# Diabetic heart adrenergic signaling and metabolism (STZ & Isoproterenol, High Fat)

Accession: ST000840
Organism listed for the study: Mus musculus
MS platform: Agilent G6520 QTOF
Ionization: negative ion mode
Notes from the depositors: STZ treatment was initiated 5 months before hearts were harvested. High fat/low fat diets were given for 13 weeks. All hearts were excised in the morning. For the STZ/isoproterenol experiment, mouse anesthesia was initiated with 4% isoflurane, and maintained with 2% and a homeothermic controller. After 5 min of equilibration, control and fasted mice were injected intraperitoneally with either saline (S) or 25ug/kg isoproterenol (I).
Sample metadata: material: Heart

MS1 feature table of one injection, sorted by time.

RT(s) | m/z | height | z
125 | 795.328 | 8.9e2 | -
125 | 617.484 | 7.0e2 | -
126 | 299.043 | 1.1e3 | -
126 | 734.670 | 7.2e2 | -
126 | 406.305 | 7.1e2 | -
126 | 650.645 | 5.7e2 | -
127 | 150.887 | 1.2e3 | -
127 | 702.599 | 1.1e3 | -
127 | 871.637 | 7.2e2 | -
127 | 381.143 | 6.2e2 | -
127 | 845.608 | 6.2e2 | -
128 | 852.653 | 1.2e3 | 1
128 | 499.206 | 1.2e3 | -
128 | 1009.722 | 1.2e3 | -
128 | 427.174 | 1.2e3 | -
128 | 168.963 | 1.0e3 | -
128 | 673.478 | 9.7e2 | -
128 | 591.301 | 9.2e2 | -
128 | 1011.726 | 8.1e2 | -
128 | 876.650 | 7.4e2 | -
128 | 385.152 | 6.8e2 | -
128 | 357.134 | 6.1e2 | -
128 | 627.556 | 5.6e2 | -
129 | 503.212 | 1.2e3 | -
129 | 826.625 | 1.2e3 | -
129 | 850.640 | 1.1e3 | 1
129 | 854.664 | 1.0e3 | -
129 | 359.119 | 9.5e2 | -
129 | 800.611 | 9.4e2 | -
129 | 849.654 | 7.4e2 | -
129 | 455.187 | 7.4e2 | -
129 | 411.171 | 6.6e2 | -
129 | 823.638 | 6.0e2 | -
130 | 846.658 | 1.1e3 | 1
130 | 736.653 | 1.0e3 | -
130 | 705.570 | 8.4e2 | -
130 | 821.645 | 7.9e2 | -
130 | 749.363 | 7.6e2 | -
130 | 633.296 | 7.0e2 | -
130 | 767.562 | 6.9e2 | -
130 | 714.418 | 6.9e2 | -
131 | 769.638 | 7.9e2 | -
131 | 632.628 | 7.7e2 | -
131 | 809.385 | 7.5e2 | -
131 | 878.663 | 7.4e2 | -
131 | 960.969 | 7.1e2 | -
131 | 707.569 | 6.1e2 | -
131 | 748.381 | 5.8e2 | -
132 | 672.611 | 1.2e3 | -
132 | 738.342 | 1.2e3 | -
132 | 739.620 | 1.0e3 | -
132 | 740.640 | 9.2e2 | -
132 | 861.924 | 7.7e2 | -
132 | 689.328 | 7.5e2 | -
132 | 703.585 | 6.5e2 | -
132 | 801.619 | 5.7e2 | -
132 | 743.630 | 5.6e2 | -
133 | 381.258 | 9.2e2 | -
133 | 673.599 | 5.7e2 | -
134 | 661.540 | 8.9e2 | -
134 | 660.557 | 8.8e2 | -
134 | 863.944 | 8.1e2 | -
134 | 1123.019 | 7.6e2 | -
134 | 1136.001 | 7.3e2 | -
134 | 717.607 | 5.9e2 | -
135 | 657.576 | 1.0e3 | -
135 | 859.928 | 8.8e2 | -
135 | 726.630 | 7.4e2 | -
135 | 730.647 | 7.2e2 | -
135 | 128.035 | 7.1e2 | -
135 | 1113.989 | 6.7e2 | -
135 | 413.165 | 6.3e2 | -
135 | 447.186 | 5.7e2 | -
136 | 429.177 | 1.2e3 | -
136 | 697.625 | 1.1e3 | -
136 | 724.639 | 1.1e3 | -
136 | 842.973 | 9.7e2 | -
137 | 799.399 | 1.3e3 | -
137 | 745.925 | 1.2e3 | -
138 | 800.393 | 1.1e3 | -
138 | 877.950 | 1.0e3 | -
138 | 115.921 | 9.4e2 | -
138 | 824.981 | 8.8e2 | -
138 | 369.131 | 8.7e2 | -
138 | 765.935 | 7.8e2 | -
138 | 399.159 | 7.7e2 | -
138 | 757.536 | 6.2e2 | -
139 | 132.916 | 1.2e3 | -
139 | 615.897 | 1.1e3 | -
139 | 101.933 | 7.6e2 | -
139 | 1021.980 | 7.0e2 | -
139 | 675.529 | 6.6e2 | -
139 | 693.555 | 6.6e2 | -
140 | 695.631 | 1.2e3 | -
140 | 689.329 | 1.0e3 | -
140 | 371.146 | 1.0e3 | -
140 | 631.987 | 7.5e2 | -
140 | 645.287 | 6.5e2 | -
141 | 765.341 | 1.2e3 | -
141 | 545.238 | 1.2e3 | -
141 | 457.186 | 1.2e3 | -
141 | 763.356 | 1.1e3 | -
141 | 491.228 | 1.1e3 | -
141 | 603.273 | 1.1e3 | -
141 | 114.934 | 1.1e3 | -
141 | 479.190 | 1.0e3 | -
141 | 809.378 | 1.0e3 | -
141 | 779.347 | 9.7e2 | -
141 | 687.319 | 8.7e2 | -
141 | 823.389 | 8.6e2 | -
141 | 565.260 | 8.2e2 | -
141 | 751.351 | 8.1e2 | -
141 | 852.645 | 7.8e2 | -
141 | 453.228 | 7.1e2 | -
141 | 807.388 | 6.7e2 | -
141 | 835.383 | 6.5e2 | -
141 | 911.412 | 5.8e2 | -
142 | 595.268 | 1.3e3 | -
142 | 693.315 | 1.2e3 | -
142 | 677.310 | 1.2e3 | -
142 | 681.290 | 1.1e3 | -
142 | 531.236 | 1.1e3 | -
142 | 601.271 | 1.1e3 | -
142 | 695.323 | 1.1e3 | -
142 | 401.155 | 1.1e3 | -
142 | 669.307 | 1.1e3 | -
142 | 741.328 | 9.6e2 | -
142 | 747.364 | 9.1e2 | -
142 | 137.892 | 8.5e2 | -
142 | 657.315 | 8.4e2 | -
142 | 841.390 | 8.4e2 | -
142 | 629.296 | 8.2e2 | -
142 | 113.061 | 8.2e2 | -
142 | 583.273 | 8.1e2 | -
142 | 643.301 | 5.7e2 | -
143 | 599.250 | 1.2e3 | -
143 | 359.120 | 9.3e2 | -
143 | 613.302 | 8.5e2 | -
143 | 152.883 | 6.1e2 | -
144 | 290.059 | 1.0e3 | -
144 | 157.122 | 8.2e2 | -
144 | 242.177 | 7.4e2 | -
144 | 581.959 | 7.3e2 | -
144 | 153.869 | 5.9e2 | -
145 | 305.083 | 1.0e3 | -
146 | 337.332 | 7.2e2 | -
146 | 648.465 | 7.0e2 | -
147 | 280.987 | 8.3e2 | -
147 | 199.802 | 5.9e2 | -
148 | 146.028 | 1.1e3 | -
150 | 136.933 | 1.3e3 | -
150 | 828.641 | 6.0e2 | -
150 | 256.239 | 5.8e2 | -
151 | 230.986 | 7.4e2 | -
151 | 389.306 | 6.6e2 | -
151 | 603.961 | 6.1e2 | -
152 | 423.231 | 7.1e2 | -
152 | 130.994 | 6.6e2 | -
153 | 744.954 | 8.0e2 | -
153 | 694.961 | 7.0e2 | -
153 | 730.953 | 6.9e2 | -
153 | 242.964 | 6.4e2 | -
154 | 480.974 | 8.6e2 | -
154 | 844.947 | 8.1e2 | -
154 | 284.268 | 7.4e2 | -
154 | 894.947 | 7.2e2 | -
154 | 380.979 | 6.3e2 | -
154 | 680.959 | 5.9e2 | -
154 | 644.964 | 5.7e2 | -
155 | 530.968 | 6.9e2 | -
155 | 580.968 | 6.3e2 | -
156 | 162.840 | 8.3e2 | -
156 | 745.928 | 6.5e2 | -
156 | 444.132 | 5.6e2 | -
157 | 265.149 | 1.0e3 | -
158 | 176.896 | 1.1e3 | -
158 | 195.908 | 9.2e2 | -
158 | 275.105 | 7.6e2 | -
158 | 199.804 | 7.1e2 | -
158 | 281.248 | 6.5e2 | -
158 | 316.881 | 5.9e2 | -
159 | 232.999 | 6.5e2 | -
160 | 430.974 | 8.9e2 | -
160 | 177.042 | 6.5e2 | -
160 | 132.903 | 6.4e2 | -
160 | 828.997 | 5.6e2 | -
161 | 380.975 | 9.0e2 | -
161 | 160.842 | 9.0e2 | -
162 | 389.308 | 7.1e2 | -
163 | 330.976 | 7.6e2 | -
163 | 120.036 | 6.7e2 | -
164 | 111.001 | 6.9e2 | -
164 | 637.209 | 6.4e2 | -
164 | 311.168 | 5.9e2 | -
165 | 635.205 | 9.5e2 | -
165 | 241.218 | 5.6e2 | -
166 | 176.898 | 1.2e3 | -
167 | 249.039 | 7.5e2 | -
167 | 389.312 | 6.7e2 | -
168 | 136.933 | 1.2e3 | -
169 | 635.209 | 1.0e3 | -
169 | 256.236 | 8.7e2 | -
169 | 152.939 | 7.0e2 | -
170 | 248.976 | 1.2e3 | -
170 | 691.974 | 7.8e2 | -
170 | 180.992 | 5.6e2 | -
171 | 265.147 | 1.1e3 | -
172 | 530.971 | 6.7e2 | -
172 | 336.899 | 6.0e2 | -
173 | 280.982 | 9.9e2 | -
173 | 174.058 | 6.2e2 | -
175 | 227.203 | 7.5e2 | -
175 | 714.628 | 6.2e2 | -
176 | 311.169 | 6.6e2 | -
177 | 465.135 | 8.8e2 | -
177 | 180.989 | 7.6e2 | -
177 | 636.214 | 6.5e2 | -
178 | 257.923 | 9.7e2 | -
178 | 120.039 | 9.1e2 | -
178 | 157.123 | 8.2e2 | -
178 | 171.137 | 6.4e2 | -
179 | 198.954 | 9.8e2 | -
179 | 393.232 | 6.3e2 | -
180 | 479.186 | 1.0e3 | -
180 | 481.182 | 6.4e2 | -
180 | 316.883 | 5.9e2 | -
181 | 473.282 | 1.2e3 | 1
181 | 130.993 | 7.7e2 | -
181 | 272.881 | 7.5e2 | -
181 | 249.032 | 6.6e2 | -
182 | 365.234 | 9.9e2 | -
182 | 312.907 | 8.0e2 | -
182 | 162.841 | 8.4e2 | -
182 | 281.251 | 6.7e2 | -
182 | 332.920 | 5.9e2 | -
183 | 233.046 | 7.5e2 | -
183 | 332.268 | 6.3e2 | -
183 | 180.994 | 6.2e2 | -
184 | 345.096 | 5.7e2 | -
185 | 557.335 | 1.2e3 | -
185 | 571.352 | 9.6e2 | 1
185 | 380.977 | 9.2e2 | -
185 | 389.310 | 7.5e2 | -
185 | 470.281 | 6.8e2 | -
185 | 444.139 | 6.0e2 | -
186 | 369.224 | 7.4e2 | -
186 | 435.208 | 5.9e2 | -
187 | 177.041 | 8.8e2 | -
187 | 336.899 | 5.6e2 | -
188 | 543.320 | 1.3e3 | 1
188 | 208.071 | 1.3e3 | -
188 | 193.055 | 6.4e2 | -
189 | 176.982 | 7.4e2 | -
189 | 587.343 | 6.9e2 | -
190 | 573.331 | 6.4e2 | -
190 | 745.925 | 5.8e2 | -
191 | 529.301 | 1.1e3 | 1
192 | 330.978 | 1.0e3 | -
192 | 407.163 | 9.7e2 | -
192 | 291.093 | 9.5e2 | -
192 | 111.001 | 8.8e2 | -
192 | 286.916 | 6.1e2 | -
193 | 426.969 | 1.2e3 | -
193 | 529.309 | 8.5e2 | 1
194 | 257.924 | 9.5e2 | -
194 | 713.625 | 9.3e2 | -
194 | 173.958 | 7.4e2 | -
195 | 380.972 | 8.2e2 | -
195 | 116.072 | 7.3e2 | -
195 | 274.053 | 6.0e2 | -
196 | 444.134 | 5.8e2 | -
197 | 193.056 | 9.7e2 | -
197 | 195.907 | 9.6e2 | -
197 | 280.985 | 8.7e2 | -
197 | 316.880 | 7.2e2 | -
197 | 263.008 | 6.5e2 | -
197 | 196.907 | 6.3e2 | -
198 | 239.068 | 7.0e2 | -
199 | 152.940 | 7.0e2 | -
200 | 330.920 | 9.8e2 | -
200 | 603.961 | 7.0e2 | -
201 | 635.214 | 8.7e2 | -
201 | 383.147 | 7.5e2 | -
201 | 938.009 | 7.4e2 | -
202 | 196.904 | 9.2e2 | -
203 | 312.910 | 1.1e3 | -
203 | 249.038 | 8.0e2 | -
203 | 195.909 | 8.0e2 | -
203 | 332.916 | 5.7e2 | -
203 | 636.209 | 5.7e2 | -
204 | 369.129 | 9.2e2 | -
204 | 257.928 | 8.3e2 | -
205 | 699.497 | 9.6e2 | 1
205 | 176.983 | 7.1e2 | -
206 | 291.090 | 9.7e2 | -
206 | 293.174 | 5.8e2 | -
207 | 309.168 | 6.0e2 | -
208 | 195.811 | 1.1e3 | -
208 | 430.982 | 6.5e2 | -
209 | 367.243 | 8.7e2 | -
209 | 193.058 | 5.9e2 | -
210 | 871.626 | 7.9e2 | -
211 | 336.897 | 7.2e2 | -
211 | 174.060 | 6.1e2 | -
212 | 275.110 | 9.8e2 | -
212 | 241.217 | 7.2e2 | -
213 | 291.087 | 1.2e3 | -
214 | 293.177 | 6.7e2 | -
215 | 265.028 | 9.1e2 | -
215 | 380.975 | 6.9e2 | -
216 | 198.955 | 1.0e3 | -
216 | 199.805 | 7.6e2 | -
216 | 389.308 | 7.5e2 | -
217 | 136.935 | 1.0e3 | -
217 | 713.625 | 8.1e2 | -
217 | 749.596 | 6.5e2 | -
219 | 345.091 | 6.8e2 | -
219 | 193.054 | 6.1e2 | -
220 | 209.075 | 1.1e3 | -
220 | 280.982 | 9.3e2 | -
220 | 257.927 | 8.9e2 | -
220 | 845.617 | 6.5e2 | -
220 | 336.903 | 5.9e2 | -
221 | 263.005 | 6.8e2 | -
222 | 263.010 | 5.9e2 | -
224 | 257.923 | 9.3e2 | -
224 | 286.912 | 8.5e2 | -
224 | 256.239 | 7.6e2 | -
224 | 691.977 | 7.3e2 | -
225 | 392.289 | 8.7e2 | -
225 | 613.904 | 5.7e2 | -
226 | 341.267 | 5.8e2 | -
227 | 120.039 | 9.6e2 | -
228 | 275.106 | 9.9e2 | -
228 | 332.270 | 7.2e2 | -
228 | 202.056 | 6.3e2 | -
229 | 843.594 | 8.7e2 | -
229 | 465.144 | 7.0e2 | -
230 | 230.987 | 1.0e3 | -
230 | 380.978 | 6.7e2 | -
230 | 817.572 | 6.1e2 | -
231 | 180.991 | 7.4e2 | -
231 | 120.036 | 6.9e2 | -
231 | 168.991 | 6.0e2 | -
232 | 711.945 | 9.1e2 | -
232 | 233.042 | 8.7e2 | -
232 | 157.123 | 7.6e2 | -
233 | 289.060 | 1.2e3 | -
233 | 274.050 | 7.5e2 | -
233 | 171.139 | 6.6e2 | -
234 | 392.292 | 9.5e2 | 1
234 | 327.029 | 5.6e2 | -
235 | 249.041 | 7.2e2 | -
236 | 233.001 | 1.3e3 | -
236 | 325.034 | 9.9e2 | -
236 | 710.948 | 6.0e2 | -
237 | 291.089 | 1.2e3 | -
237 | 392.289 | 9.2e2 | -
238 | 136.936 | 1.1e3 | -
238 | 209.068 | 1.1e3 | -
238 | 367.245 | 8.8e2 | -
241 | 275.107 | 9.8e2 | -
241 | 336.897 | 7.0e2 | -
242 | 233.047 | 8.1e2 | -
242 | 132.868 | 5.8e2 | -
243 | 325.030 | 1.3e3 | -
243 | 272.884 | 9.4e2 | -
243 | 193.053 | 6.8e2 | -
244 | 130.994 | 8.4e2 | -
245 | 230.984 | 6.4e2 | -
246 | 330.973 | 7.6e2 | -
246 | 274.053 | 6.8e2 | -
246 | 828.995 | 6.3e2 | -
246 | 193.060 | 5.7e2 | -
247 | 871.627 | 7.4e2 | -
247 | 199.805 | 7.1e2 | -
248 | 329.288 | 6.1e2 | -
248 | 293.180 | 5.9e2 | -
249 | 465.125 | 8.9e2 | 1
249 | 636.213 | 7.4e2 | -
249 | 286.915 | 6.7e2 | -
250 | 1017.968 | 1.2e3 | 1
250 | 267.234 | 1.2e3 | -
251 | 261.056 | 5.6e2 | -
252 | 136.934 | 1.2e3 | -
252 | 330.977 | 8.2e2 | -
252 | 257.921 | 7.9e2 | -
252 | 444.135 | 6.0e2 | -
252 | 613.900 | 5.9e2 | -
252 | 407.162 | 5.6e2 | -
254 | 177.899 | 6.9e2 | -
254 | 345.095 | 6.7e2 | -
255 | 367.247 | 1.0e3 | -
255 | 379.251 | 6.5e2 | -
255 | 351.225 | 6.3e2 | -
256 | 691.977 | 9.3e2 | -
256 | 233.041 | 8.2e2 | -
256 | 157.121 | 6.0e2 | -
257 | 291.088 | 1.1e3 | -
257 | 177.042 | 9.4e2 | -
